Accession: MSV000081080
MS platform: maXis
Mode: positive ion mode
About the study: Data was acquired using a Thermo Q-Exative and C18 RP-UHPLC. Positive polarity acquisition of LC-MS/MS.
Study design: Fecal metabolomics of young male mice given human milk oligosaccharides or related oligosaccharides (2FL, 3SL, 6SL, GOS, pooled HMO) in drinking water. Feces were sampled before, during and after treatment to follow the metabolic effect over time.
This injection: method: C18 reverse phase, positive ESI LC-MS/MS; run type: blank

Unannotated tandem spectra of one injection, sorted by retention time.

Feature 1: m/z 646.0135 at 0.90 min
strong (>30%): 644.010
medium (5-30%): 110.103 168.023 169.092 248.075 260.925 310.751 332.971 339.214 343.235 356.869 363.927 372.064 379.351 381.814 382.385 383.221 383.825 427.895 437.322 438.445 458.934 459.058 462.912 481.286 499.484 501.792 511.799 524.915 533.798 576.269 581.497 600.918 607.530 615.261 627.392

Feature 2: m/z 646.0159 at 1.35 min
strong (>30%): 644.010
medium (5-30%): 113.022 164.984 370.908 387.236 388.858 399.371 400.802 403.298 404.169 408.336 420.827 421.035 434.462 437.393 446.852 448.812 460.341 469.825 473.446 478.581 485.863 488.808 490.792 502.804 503.299 503.801 512.398 516.406 528.694 528.776 560.765 564.750 602.688 633.021 646.024

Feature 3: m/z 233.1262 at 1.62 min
strong (>30%): 100.988 135.001 138.966 150.961 156.916 156.970 158.026 158.905 166.963 168.939 168.974 170.909 173.950 177.063 178.929 186.938 188.978 189.041 190.029 191.077 191.947 194.908 194.941 195.914 198.927 199.927 202.080 208.925 212.942 213.000 216.943
medium (5-30%): 58.008 169.920 176.933 196.959 217.938

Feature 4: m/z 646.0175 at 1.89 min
strong (>30%): 644.008
medium (5-30%): 152.056 163.115 197.138 223.058 232.940 238.114 266.828 274.049 279.978 299.187 328.390 331.872 338.895 341.240 357.049 372.882 377.054 431.917 447.861 450.325 459.322 473.260 475.199 480.832 483.875 485.000 495.936 499.804 507.401 515.814 524.305 535.181 558.465 572.990 598.799

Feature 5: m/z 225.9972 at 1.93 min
strong (>30%): 174.986 184.971
medium (5-30%): 71.946 78.045 84.959 104.958 115.011 116.931 119.084 120.953 122.971 138.964 148.944 152.955 156.973 156.998 158.975 159.095 159.971 166.168 168.957 169.071 169.138 170.995 174.798 175.980 182.941 186.969 189.041 192.005 197.970 202.912 202.976 206.088 208.082 220.947

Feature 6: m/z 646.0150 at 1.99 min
strong (>30%): 644.010
medium (5-30%): 201.047 270.919 281.184 290.894 318.750 362.881 366.837 369.133 382.140 382.436 394.863 402.875 442.889 444.812 444.984 447.865 450.469 456.327 459.820 465.834 470.160 472.975 479.068 481.866 491.030 509.329 516.885 523.887 532.832 542.857 550.106 571.098 582.010 615.873 644.103

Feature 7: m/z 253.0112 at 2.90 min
strong (>30%): 216.938 234.950
medium (5-30%): 48.917 90.944 98.985 99.983 112.020 120.922 133.890 156.953 157.026 172.091 180.918 181.104 183.913 185.941 187.021 188.968 198.930 199.922 200.949 205.133 208.107 218.947 223.920 228.919 229.973 230.935 232.930 233.848 234.992 235.947 236.949 237.947 238.909

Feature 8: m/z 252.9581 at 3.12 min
strong (>30%): 234.951
medium (5-30%): 94.901 98.982 99.988 115.958 137.004 140.039 152.054 155.024 158.995 161.009 163.130 164.068 166.070 173.086 180.914 185.903 188.970 194.010 195.908 198.931 205.919 208.087 209.938 210.896 211.060 212.924 216.944 221.926 232.924 235.898 235.945 238.919 248.939 250.864 252.955

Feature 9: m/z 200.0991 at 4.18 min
strong (>30%): 174.975 175.971
medium (5-30%): 77.040 98.895 106.988 107.050 110.979 113.960 116.928 122.953 123.032 125.991 131.999 137.007 138.952 139.948 142.952 150.954 152.945 153.058 154.070 155.979 156.964 157.962 158.967 160.964 168.981 171.062 176.975 177.087 180.084 192.980 195.908 198.099

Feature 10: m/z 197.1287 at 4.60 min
strong (>30%): 138.951 156.963 174.973 175.972
medium (5-30%): 57.052 84.959 86.056 91.054 96.044 98.059 116.931 118.062 120.955 121.067 121.928 122.090 126.040 130.006 139.956 140.946 141.059 142.817 147.077 152.957 154.072 155.071 157.909 157.961 158.960 158.977 181.061 181.956 187.038 192.982 194.905 197.129

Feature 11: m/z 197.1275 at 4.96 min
strong (>30%): 138.955 156.962 174.973
medium (5-30%): 95.047 98.055 98.084 100.073 109.959 115.058 120.946 121.060 125.116 125.998 127.007 134.944 135.096 136.932 137.946 138.089 139.950 141.147 148.944 149.109 152.947 153.006 154.073 158.987 168.921 169.095 169.130 169.944 170.958 171.968 173.000 175.981 176.972

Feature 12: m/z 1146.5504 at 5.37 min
strong (>30%): 120.079 129.100 260.119 407.180 437.156 537.251 566.194
medium (5-30%): 185.164 197.122 213.090 215.143 216.098 227.118 231.094 259.091 270.108 288.138 309.162 310.157 342.131 346.122 360.154 374.126 417.178 567.204 627.830 637.232 664.164 700.349 711.402 718.623 801.858 825.727 910.834 918.150 942.116

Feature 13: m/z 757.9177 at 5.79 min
strong (>30%): 129.101 176.038 200.102 201.122 247.073 284.160 490.160
medium (5-30%): 86.096 120.076 136.072 171.076 173.131 183.112 187.144 217.085 228.175 229.067 230.148 244.090 264.103 275.208 286.142 311.135 315.129 357.117 376.252 385.209 409.135 472.146 473.143 523.322 557.246 558.237 558.353 644.018 700.392

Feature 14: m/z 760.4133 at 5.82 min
strong (>30%): 129.101 176.036 187.143 200.107 201.122 247.080 490.162 491.158
medium (5-30%): 84.081 86.094 148.041 187.067 189.090 200.186 214.159 226.114 229.122 230.154 243.146 244.090 245.081 264.100 268.163 284.154 285.170 287.147 298.108 302.168 315.127 357.128 426.171 473.149 539.238 575.249 654.391 700.307

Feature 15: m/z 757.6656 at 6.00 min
strong (>30%): 129.102 176.037 201.123 229.119 247.075 286.141 472.146 490.161
medium (5-30%): 84.042 84.081 86.098 147.118 148.041 159.091 161.091 177.041 181.058 187.144 199.180 200.100 202.123 219.081 227.065 227.174 243.147 244.095 264.102 284.162 287.139 357.183 375.132 385.206 409.134 453.236 523.329 587.304

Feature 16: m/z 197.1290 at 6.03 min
strong (>30%): 156.962 174.972
medium (5-30%): 84.957 88.955 94.090 98.062 99.010 103.052 110.973 111.077 117.924 118.919 120.935 121.073 127.056 131.080 138.951 139.952 140.044 149.092 150.091 153.070 154.077 155.080 157.959 162.002 167.043 168.921 169.014 171.114 176.970 177.140 181.069 181.991 192.985 195.108

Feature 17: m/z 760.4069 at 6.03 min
strong (>30%): 127.085 129.104 148.043 155.079 176.037 201.124 286.142 293.120 409.138 472.147 490.160
medium (5-30%): 165.066 177.039 183.116 187.145 197.132 200.104 219.081 226.115 228.165 229.121 230.147 247.075 287.150 300.172 340.146 375.133 376.253 385.210 411.182 426.149 426.180 444.158 473.129 601.332 644.001

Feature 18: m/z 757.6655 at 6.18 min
strong (>30%): 129.102 176.038 201.123 229.120 490.159
medium (5-30%): 86.096 161.092 165.067 173.127 187.145 197.132 200.104 219.079 227.178 228.170 229.065 243.148 244.093 247.075 264.103 284.160 286.140 293.123 315.129 357.124 375.133 376.258 385.207 409.138 426.156 472.148 473.135 523.327 524.326 585.229 603.243

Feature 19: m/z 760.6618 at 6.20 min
strong (>30%): 129.103 176.038 187.145 201.119 247.075 248.088 286.139 357.120 426.171
medium (5-30%): 84.044 86.098 155.080 165.068 175.056 211.144 243.142 244.093 258.177 260.155 265.110 300.169 313.160 315.124 319.141 369.248 401.240 411.197 474.136 490.159 491.160 492.144 523.326 585.235 608.314 621.466 699.371

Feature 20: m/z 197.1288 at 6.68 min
strong (>30%): 138.952 154.073 174.972
medium (5-30%): 93.069 96.053 98.059 104.999 107.017 109.073 115.058 124.102 126.980 128.046 128.066 129.024 141.022 141.135 142.976 144.057 145.912 152.083 156.964 157.018 158.975 170.099 172.966 175.069 175.970 176.985 183.954 185.058 192.981 197.130

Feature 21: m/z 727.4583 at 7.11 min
strong (>30%): 727.458
weak (<5%): 129.103 215.103 225.005 237.124 329.195 335.126 341.778 345.260 348.993 357.227 361.205 369.179 423.212 463.310 465.121 473.269 475.863 477.135 478.803 488.782 501.321 524.429 532.857 553.216 577.301 588.826 591.236 594.716 610.331 623.996 634.789 640.753 655.139 688.292 724.444

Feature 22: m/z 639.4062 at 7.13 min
strong (>30%): 639.405
weak (<5%): 111.042 121.038 148.043 155.072 166.089 171.065 202.083 227.067 242.103 294.052 302.152 309.173 316.180 337.236 339.216 341.274 357.237 358.945 359.176 375.199 390.863 391.178 402.424 410.826 429.965 431.889 436.902 441.318 446.201 450.853 480.932 542.736 574.657 583.156 599.695

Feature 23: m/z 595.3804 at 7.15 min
strong (>30%): 595.381
weak (<5%): 127.038 140.963 166.091 173.094 180.115 215.098 217.104 237.112 244.133 266.172 272.059 275.186 301.143 313.211 315.255 315.281 319.222 323.253 331.891 337.176 338.211 339.269 355.195 364.826 364.925 384.842 414.007 444.996 482.276 509.271 515.096 515.832 572.158 580.476 580.788

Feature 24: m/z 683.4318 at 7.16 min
strong (>30%): 683.433
medium (5-30%): 339.212 345.235 444.225
weak (<5%): 99.131 111.040 127.037 148.033 186.065 209.138 216.101 284.930 293.180 294.910 297.231 300.896 301.135 311.186 325.171 339.902 350.890 352.131 355.211 371.371 390.846 397.110 413.829 424.046 451.288 463.295 493.773 498.791 501.280 546.754 557.249 593.921

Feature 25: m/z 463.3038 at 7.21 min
strong (>30%): 463.301
medium (5-30%): 171.062 219.213 229.955 252.934 289.025 294.864 339.217 357.233 361.217 364.333 375.186
weak (<5%): 120.082 154.019 176.146 186.084 188.066 199.096 207.134 217.996 225.052 240.924 246.085 248.937 259.159 283.074 286.281 321.229 337.155 341.241 343.253 345.232 349.190 376.889 397.165 415.469

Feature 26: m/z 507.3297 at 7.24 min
strong (>30%): 507.329
medium (5-30%): 101.058 136.066 156.068 166.109 183.060 196.023 199.093 209.118 211.146 215.092 220.941 221.938 225.103 227.064 230.107 235.053 239.817 243.122 256.930 285.118 287.197 319.191 323.256 325.006 333.044 339.223 363.044 368.874 388.478 397.189 404.029 416.061 431.067 459.203 505.324

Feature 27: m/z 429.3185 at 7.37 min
strong (>30%): 429.318
medium (5-30%): 115.085 131.087 135.117 141.062 153.054 154.980 157.091 158.967 179.069 225.103 226.950 239.075 240.057 270.916 291.141 292.041 295.199 298.878 307.867 308.900 311.294 321.215 324.324 324.863 325.253 325.325 328.188 371.187 379.014 380.231 413.276 427.036 427.332 427.406 427.455

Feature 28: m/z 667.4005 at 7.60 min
strong (>30%): 667.402
medium (5-30%): 202.080 217.031 275.968 320.794 322.855 322.938 339.195 343.220 382.980 388.176 442.237 446.251 452.873 468.183 468.814 506.318 516.862 525.781 527.821 551.324 593.344 615.399 664.490
weak (<5%): 121.084 199.051 211.029 242.923 285.101 311.186 344.219 359.364 411.172 435.345 479.791 495.710

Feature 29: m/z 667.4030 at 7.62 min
strong (>30%): 667.399
medium (5-30%): 174.042 227.139 261.002 265.074 279.118 287.078 327.235 331.156 331.181 333.101 337.214 343.220 351.367 357.227 380.952 383.136 397.363 401.200 401.344 469.832 484.116 485.166 530.098 531.151 536.815 539.836 552.730 558.710 569.759 576.298 578.772 618.911 622.023 626.740 653.359

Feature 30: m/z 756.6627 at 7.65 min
strong (>30%): 86.095 129.101 130.085 165.067 176.038 201.121 229.119 247.077 286.138 490.159
medium (5-30%): 102.060 136.077 148.043 173.130 183.111 189.090 200.100 202.128 217.081 219.082 226.115 227.180 229.064 243.991 244.096 264.099 272.184 311.140 375.135 400.219 408.152 410.272 472.151 524.324 603.248 654.345

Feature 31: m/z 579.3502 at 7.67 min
strong (>30%): 579.349
medium (5-30%): 125.058 162.899 169.079 176.976 177.047 187.116 191.111 212.023 244.883 245.094 254.156 257.102 266.114 278.909 279.234 291.230 292.231 301.141 302.143 303.242 305.291 312.193 313.185 323.149 325.210 326.226 328.232 342.845 345.016 351.274 388.054 420.782 526.488 528.653 576.419

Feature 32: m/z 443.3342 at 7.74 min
strong (>30%): 443.334
medium (5-30%): 109.104 123.043 136.059 142.160 142.936 155.047 156.083 159.078 166.081 168.859 174.031 196.190 215.106 218.937 224.135 230.927 236.788 249.110 257.080 259.777 265.123 273.915 276.702 301.099 303.176 303.935 305.211 322.384 325.289 340.922 341.198 365.221 396.164 427.121 427.155

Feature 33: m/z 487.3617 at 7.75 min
strong (>30%): 487.359
medium (5-30%): 123.114 155.034 166.912 179.029 179.148 185.131 190.164 201.928 202.047 202.876 203.102 209.124 217.066 226.038 226.974 233.028 233.192 234.027 240.915 242.908 249.053 251.122 252.090 295.178 301.134 307.010 334.857 340.108 340.222 351.863 359.255 363.047 372.165 446.419 471.234

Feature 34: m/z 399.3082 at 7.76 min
strong (>30%): 399.308
medium (5-30%): 99.062 125.032 149.027 161.002 163.077 168.001 187.146 197.018 202.038 209.055 211.060 226.172 231.072 239.233 240.923 259.156 265.126 274.929 285.182 290.176 296.298 297.169 297.210 299.192 303.162 304.205 307.198 343.218 356.663 359.247 361.311 379.328 380.316 394.898 397.387

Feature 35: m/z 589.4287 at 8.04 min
strong (>30%): 589.427
medium (5-30%): 153.026 196.864 210.988 218.005 229.036 240.920 252.908 254.098 255.069 257.115 262.012 278.822 293.190 301.132 303.224 303.325 311.253 314.220 319.251 321.264 333.247 337.108 338.991 351.244 356.892 373.220 374.796 390.883 409.264 415.161 419.254 451.136 482.792 542.116 555.140

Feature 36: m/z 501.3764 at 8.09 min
strong (>30%): 501.376
medium (5-30%): 97.101 212.142 218.948 279.184 312.039 325.228 328.982 362.866 386.274 415.230 422.219 441.218 442.810
weak (<5%): 170.029 174.042 177.100 191.804 199.071 226.139 227.952 228.946 231.060 240.917 278.902 287.092 320.866 322.863 328.232 345.234 347.135 357.159 368.981 395.226 453.233 496.525

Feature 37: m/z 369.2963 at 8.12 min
strong (>30%): 327.230 369.300
medium (5-30%): 106.949 112.990 124.086 128.952 134.946 139.050 144.870 149.053 158.960 162.091 171.015 173.047 173.130 196.011 199.034 215.181 227.112 231.090 233.058 237.084 238.016 241.275 281.177 283.251 283.288 298.157 307.211 310.117 311.186 325.214 326.211 328.232 339.221 345.252

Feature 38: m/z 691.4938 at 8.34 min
strong (>30%): 691.492
medium (5-30%): 157.091 212.020 217.090 226.959 278.212 284.001 284.913 298.866 315.182 335.205 339.255 341.234 343.132 368.866 397.189 402.184 419.946 424.316 431.145 435.304 441.894 444.791 459.795 472.318 485.333 496.808 499.297 511.206 519.881 533.279 550.316 557.263 558.763 631.427 683.220

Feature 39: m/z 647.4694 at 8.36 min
strong (>30%): 647.473
medium (5-30%): 101.060 123.009 128.979 138.023 138.908 194.065 214.185 223.906 235.020 257.250 294.236 301.212 302.221 313.005 319.261 321.250 323.225 329.171 333.236 345.243 347.188 348.187 348.837 351.240 365.130 368.790 369.328 373.233 401.185 411.152 462.211 496.756 604.207 645.042 645.598

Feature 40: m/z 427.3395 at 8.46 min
strong (>30%): 427.339
medium (5-30%): 90.979 111.121 133.100 151.133 153.972 158.962 163.148 164.958 167.061 213.139 226.952 234.907 252.087 272.203 275.124 303.180 313.200 315.123 324.325 325.189 325.332 327.297 329.126 330.252 331.228 332.014 337.970 359.217 371.256 380.239 400.998 425.091 425.310 425.366 425.489
